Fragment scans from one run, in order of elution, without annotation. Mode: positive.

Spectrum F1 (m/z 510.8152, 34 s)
{"mass": [466.756,464.758,450.782,448.783,444.764,442.768,374.839,324.866,324.825,322.827,308.849,307.851,306.853,182.893,180.895,166.917,165.921,164.921], "relInt": [2.2,11.8,4.8,10.2,1.5,8.8,4.2,2.1,9.4,57.2,15.7,2.5,100.0,4.8,46.8,4.2,1.2,68.7]}

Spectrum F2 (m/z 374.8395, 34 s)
{"mass": [308.849,306.853,182.932,180.895,166.917,164.921], "relInt": [1.8,20.3,1.3,10.6,3.9,100.0]}

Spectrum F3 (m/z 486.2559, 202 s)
{"mass": [298.142,247.130,215.138,209.092,199.111,188.111,187.108,181.098,173.130,172.113,171.112,144.120,143.119,136.076,129.100,102.053,86.095,84.043], "relInt": [6.6,5.5,5.9,26.7,4.3,12.9,100.0,14.7,5.6,5.5,22.2,6.6,61.7,5.3,5.1,8.0,17.9,7.7]}

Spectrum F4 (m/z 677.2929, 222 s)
{"mass": [414.199,302.120,301.115,300.155,284.088,283.104,273.122,264.102,263.071,247.076,243.136,242.077,230.077,228.139,202.081,157.136,136.075,129.103], "relInt": [14.4,14.0,100.0,8.6,13.3,6.2,11.7,17.4,6.3,6.9,7.1,8.2,65.3,7.1,12.3,6.6,8.5,9.4]}

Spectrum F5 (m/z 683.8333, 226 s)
{"mass": [622.028,574.316,573.310,417.222,383.167,380.151,346.183,343.164,293.112,289.164,288.157,270.146,251.105,224.111,223.108,201.124,173.129,136.075], "relInt": [9.0,15.4,45.3,28.9,8.6,9.8,12.7,9.2,9.3,8.5,17.5,20.1,25.3,8.2,32.9,47.5,100.0,30.8]}

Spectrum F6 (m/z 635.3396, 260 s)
{"mass": [470.260,408.213,341.219,295.131,277.119,244.138,243.135,229.139,228.135,227.177,215.141,201.143,200.140,183.113,166.085,155.119,120.080,86.095], "relInt": [3.9,7.8,23.1,7.2,17.7,6.3,30.2,6.5,71.1,3.7,14.9,15.6,100.0,9.2,4.5,8.4,5.2,15.5]}

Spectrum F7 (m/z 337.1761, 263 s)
{"mass": [243.125,217.098,182.085,165.075,164.072,136.077,124.076,105.068], "relInt": [5.7,5.4,16.7,10.1,100.0,34.8,15.2,5.9]}

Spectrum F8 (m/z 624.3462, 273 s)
{"mass": [622.029,592.320,591.319,558.017,541.010,540.006,477.989,475.994,469.252,468.248,467.241,466.234,455.988,415.973,393.971,344.174,343.167,331.956], "relInt": [100.0,3.4,10.2,3.9,1.6,12.6,4.9,2.4,2.5,9.7,12.8,21.7,2.1,1.9,2.8,4.5,3.1,1.5]}

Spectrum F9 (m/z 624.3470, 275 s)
{"mass": [622.029,592.322,591.317,558.017,540.006,477.991,475.992,468.249,467.241,466.234,465.225,464.217,455.988,413.978,393.972,374.181,373.178,344.174], "relInt": [100.0,2.1,5.3,3.7,12.7,5.2,2.6,4.6,7.9,14.5,2.4,2.3,2.1,1.9,2.5,2.3,6.4,3.0]}

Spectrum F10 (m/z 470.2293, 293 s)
{"mass": [412.222,348.159,347.161,346.148,345.145,330.136,329.145,327.136,317.150,302.141,287.140,269.129,180.100,126.092], "relInt": [7.4,4.1,20.7,16.4,100.0,6.0,5.2,4.2,5.6,2.9,17.7,4.3,3.6,3.0]}

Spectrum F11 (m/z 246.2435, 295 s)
{"mass": [246.244,244.205,228.232,106.086,102.091,88.075], "relInt": [100.0,5.0,36.6,4.9,5.3,11.6]}

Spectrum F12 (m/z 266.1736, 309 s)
{"mass": [266.172,211.058,207.103,193.052,189.092,166.058,165.055,156.999,151.075,149.059,147.044,145.066,135.045,119.049,107.048], "relInt": [7.2,5.0,14.6,12.3,3.9,7.9,100.0,4.9,4.0,6.3,29.7,4.4,5.4,6.1,4.1]}

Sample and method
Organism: Kyphosus hawaiiensis
Mass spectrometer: maXis
Study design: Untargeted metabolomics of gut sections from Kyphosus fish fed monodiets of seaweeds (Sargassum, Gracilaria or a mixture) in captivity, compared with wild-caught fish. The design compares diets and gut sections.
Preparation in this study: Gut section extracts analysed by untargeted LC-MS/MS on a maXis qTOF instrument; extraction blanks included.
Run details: treatment: mixed Sargassum and Gracilaria diet; setting: farmed; material: hindgut
Title: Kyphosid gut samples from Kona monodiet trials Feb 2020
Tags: fish, seaweed, digestion, metabolomics
MassIVE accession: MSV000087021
